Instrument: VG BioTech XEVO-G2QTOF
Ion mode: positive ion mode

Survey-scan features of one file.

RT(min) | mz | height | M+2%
3.70 | 456.145 | 2.3e2 | -
3.70 | 344.085 | 1.6e2 | -
3.70 | 159.962 | 1.4e2 | -
3.70 | 172.098 | 3.1e2 | -
3.70 | 128.105 | 2.1e2 | -
3.70 | 308.086 | 1.9e2 | -
3.70 | 145.053 | 1.3e2 | -
3.70 | 169.977 | 3.2e2 | -
3.70 | 535.146 | 2.5e2 | -
3.70 | 102.033 | 1.8e2 | -
3.70 | 219.144 | 1.8e2 | -
3.70 | 477.295 | 1.3e2 | -
3.71 | 325.111 | 2.0e2 | -
3.71 | 609.364 | 2.1e2 | -
3.71 | 519.203 | 1.8e2 | -
3.71 | 771.434 | 1.6e2 | -
3.72 | 462.248 | 1.7e2 | -
3.72 | 771.418 | 2.8e2 | -
3.72 | 435.198 | 2.3e2 | -
3.72 | 209.155 | 1.9e2 | -
3.73 | 112.017 | 2.8e2 | -
3.73 | 757.433 | 2.0e2 | -
3.76 | 147.044 | 1.1e2 | -
3.77 | 936.273 | 1.8e2 | -
3.77 | 493.589 | 1.7e2 | -
3.77 | 448.100 | 1.7e2 | -
3.77 | 365.131 | 1.5e2 | -
3.77 | 207.134 | 2.3e2 | -
3.77 | 137.095 | 2.1e2 | -
3.77 | 235.174 | 1.6e2 | -
3.77 | 373.126 | 1.4e2 | -
3.77 | 989.224 | 1.3e2 | -
3.78 | 202.949 | 1.8e2 | -
3.79 | 449.114 | 1.4e2 | -
3.79 | 186.955 | 2.8e2 | -
3.79 | 494.094 | 1.8e2 | -
3.79 | 147.049 | 1.6e2 | -
3.80 | 164.069 | 2.0e2 | -
3.80 | 158.004 | 1.8e2 | -
3.80 | 182.987 | 1.5e2 | -
